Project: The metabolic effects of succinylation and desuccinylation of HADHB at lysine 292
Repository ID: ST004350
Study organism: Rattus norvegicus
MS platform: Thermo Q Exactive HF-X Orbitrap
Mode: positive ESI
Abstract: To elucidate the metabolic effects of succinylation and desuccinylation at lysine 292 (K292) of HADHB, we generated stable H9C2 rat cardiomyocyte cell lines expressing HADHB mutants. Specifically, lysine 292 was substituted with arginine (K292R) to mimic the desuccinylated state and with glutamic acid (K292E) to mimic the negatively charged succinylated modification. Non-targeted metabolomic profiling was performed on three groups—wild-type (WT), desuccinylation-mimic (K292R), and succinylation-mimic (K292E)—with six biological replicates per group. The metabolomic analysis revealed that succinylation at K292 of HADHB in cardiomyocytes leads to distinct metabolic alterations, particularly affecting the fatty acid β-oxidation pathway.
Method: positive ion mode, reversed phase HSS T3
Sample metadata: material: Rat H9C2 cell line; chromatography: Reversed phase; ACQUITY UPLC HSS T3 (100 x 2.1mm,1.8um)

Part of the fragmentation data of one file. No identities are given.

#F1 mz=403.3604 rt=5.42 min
(85.029, 100%) (403.361, 13%) (147.121, 3%) (341.267, 3%) (86.032, 2%) (57.071, 2%)
(239.235, 1%) (71.086, 1%) (57.034, 1%) (95.086, 1%)

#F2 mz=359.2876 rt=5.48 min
(359.288, 100%) (217.187, 13%) (341.279, 12%) (145.102, 10%) (231.204, 9%) (163.142, 8%)
(159.116, 8%) (203.174, 8%) (258.227, 8%) (81.071, 7%)

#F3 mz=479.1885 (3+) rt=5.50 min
(162.076, 100%) (286.067, 52%) (109.028, 46%) (243.025, 41%) (127.039, 36%) (124.016, 29%)
(144.065, 28%) (268.057, 27%) (142.027, 26%) (184.072, 20%)

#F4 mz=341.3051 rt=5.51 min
(57.071, 100%) (71.086, 68%) (85.102, 45%) (95.086, 44%) (81.071, 33%) (69.070, 25%)
(85.029, 25%) (67.055, 23%) (57.034, 22%) (83.086, 19%)

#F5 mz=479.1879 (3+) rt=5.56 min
(162.076, 100%) (286.067, 54%) (109.028, 51%) (243.025, 48%) (124.016, 36%) (184.072, 32%)
(127.039, 32%) (339.291, 31%) (268.056, 30%) (144.066, 29%)

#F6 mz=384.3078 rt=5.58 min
(384.306, 100%) (96.073, 1%) (96.081, 1%)

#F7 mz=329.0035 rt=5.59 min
(98.984, 100%) (174.992, 3%) (93.070, 3%) (81.070, 3%) (95.086, 3%) (107.086, 3%)
(67.055, 2%) (69.070, 2%) (136.062, 2%) (275.198, 2%)

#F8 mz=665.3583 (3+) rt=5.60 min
(184.073, 100%) (387.185, 61%) (212.104, 39%) (290.135, 31%) (217.136, 28%) (200.140, 23%)
(373.190, 21%) (257.196, 18%) (172.115, 18%) (187.143, 18%)

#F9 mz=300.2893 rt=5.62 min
(300.288, 100%) (146.118, 16%) (70.066, 14%) (132.103, 12%) (57.070, 4%) (86.097, 4%)
(84.081, 3%) (72.081, 3%) (238.253, 3%) (212.236, 3%)

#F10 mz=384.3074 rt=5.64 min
(384.306, 100%) (96.073, 1%) (96.081, 1%) (361.027, 1%) (91.058, 1%)

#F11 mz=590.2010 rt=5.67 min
(219.173, 100%) (242.992, 11%) (130.050, 10%) (203.142, 10%) (220.176, 8%) (139.966, 7%)
(84.045, 4%) (105.979, 4%) (101.060, 4%) (129.102, 3%)

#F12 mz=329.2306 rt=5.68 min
(98.984, 100%) (329.229, 22%) (174.992, 3%) (176.989, 2%) (81.071, 2%) (69.070, 1%)
(95.086, 1%) (84.081, 1%) (93.070, 1%)

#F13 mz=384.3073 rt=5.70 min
(384.306, 100%) (361.027, 1%) (95.086, 1%) (81.070, 1%) (301.033, 1%) (73.048, 1%)
(93.070, 1%) (70.066, 1%) (96.074, 1%) (91.058, 1%)

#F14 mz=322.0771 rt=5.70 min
(299.063, 100%) (283.032, 26%) (281.049, 24%) (300.060, 13%) (266.996, 10%) (265.022, 6%)
(73.048, 5%) (155.143, 5%) (57.071, 3%) (284.032, 3%)

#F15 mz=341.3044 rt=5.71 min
(57.070, 100%) (71.086, 77%) (341.299, 66%) (85.101, 45%) (95.086, 40%) (81.070, 26%)
(69.070, 25%) (57.034, 23%) (109.102, 21%) (83.086, 20%)

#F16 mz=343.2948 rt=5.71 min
(240.231, 100%) (241.233, 7%) (57.071, 5%) (95.086, 5%) (183.173, 4%) (71.086, 3%)
(109.102, 3%) (85.102, 2%) (83.086, 2%) (81.071, 2%)

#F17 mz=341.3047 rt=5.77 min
(57.070, 100%) (341.309, 73%) (71.086, 68%) (85.101, 35%) (95.086, 35%) (81.070, 29%)
(69.070, 24%) (85.029, 21%) (83.086, 21%) (57.034, 19%)

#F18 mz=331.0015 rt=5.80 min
(98.984, 100%) (95.086, 5%) (81.070, 5%) (69.070, 3%) (226.254, 3%) (57.070, 3%)
(176.989, 3%) (67.055, 3%) (174.992, 3%) (83.086, 3%)

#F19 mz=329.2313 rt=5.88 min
(98.984, 100%) (174.991, 4%) (119.086, 2%) (81.070, 2%) (95.086, 2%) (329.231, 2%)
(176.989, 2%) (147.081, 2%) (93.070, 2%) (67.055, 1%)

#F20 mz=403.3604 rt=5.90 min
(85.029, 100%) (403.361, 12%) (341.266, 3%) (147.121, 3%) (57.071, 2%) (86.032, 1%)
(71.086, 1%) (95.086, 1%) (57.034, 1%) (239.239, 1%)

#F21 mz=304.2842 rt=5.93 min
(304.283, 100%) (256.264, 67%) (155.143, 34%) (88.076, 26%) (122.081, 19%) (74.061, 19%)
(57.071, 16%) (56.050, 15%) (58.066, 12%) (71.086, 11%)

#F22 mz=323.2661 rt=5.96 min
(323.263, 100%) (209.131, 52%) (210.137, 14%) (223.148, 5%) (155.143, 4%) (267.203, 4%)
(211.145, 3%) (237.162, 3%) (194.109, 3%) (281.220, 2%)

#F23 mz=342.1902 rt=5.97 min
(145.064, 100%) (209.131, 38%) (177.090, 33%) (323.264, 21%) (210.137, 18%) (227.141, 17%)
(324.271, 10%) (228.148, 9%) (183.117, 5%) (297.250, 5%)

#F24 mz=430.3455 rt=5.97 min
(359.288, 100%) (358.281, 19%) (377.302, 13%) (360.292, 12%) (217.187, 9%) (245.154, 7%)
(341.280, 7%) (323.263, 5%) (231.204, 5%) (145.102, 4%)

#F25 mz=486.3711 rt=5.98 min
(74.060, 100%) (359.288, 37%) (358.281, 7%) (360.289, 7%) (217.191, 4%) (184.073, 4%)
(86.097, 3%) (59.050, 3%) (245.220, 3%) (245.154, 3%)

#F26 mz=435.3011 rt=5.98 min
(435.300, 100%) (435.437, 1%)

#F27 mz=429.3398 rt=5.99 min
(359.288, 100%) (133.064, 23%) (358.281, 22%) (377.301, 13%) (217.190, 8%) (245.153, 8%)
(341.278, 7%) (119.086, 6%) (231.204, 5%) (323.269, 5%)

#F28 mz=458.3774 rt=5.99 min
(308.259, 100%) (85.029, 89%) (301.038, 86%) (70.066, 83%) (84.081, 81%) (84.044, 81%)
(326.267, 77%) (81.070, 72%) (184.073, 69%) (124.999, 67%)

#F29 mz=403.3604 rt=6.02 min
(85.029, 100%) (403.361, 11%) (341.267, 3%) (147.121, 3%) (86.032, 2%) (57.070, 2%)
(95.086, 1%) (71.086, 1%) (57.034, 1%) (81.070, 1%)

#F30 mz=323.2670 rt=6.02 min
(323.264, 100%) (209.134, 52%) (210.138, 14%) (223.148, 5%) (267.203, 4%) (211.145, 3%)
(155.143, 3%) (237.163, 3%) (300.058, 2%) (281.222, 2%)
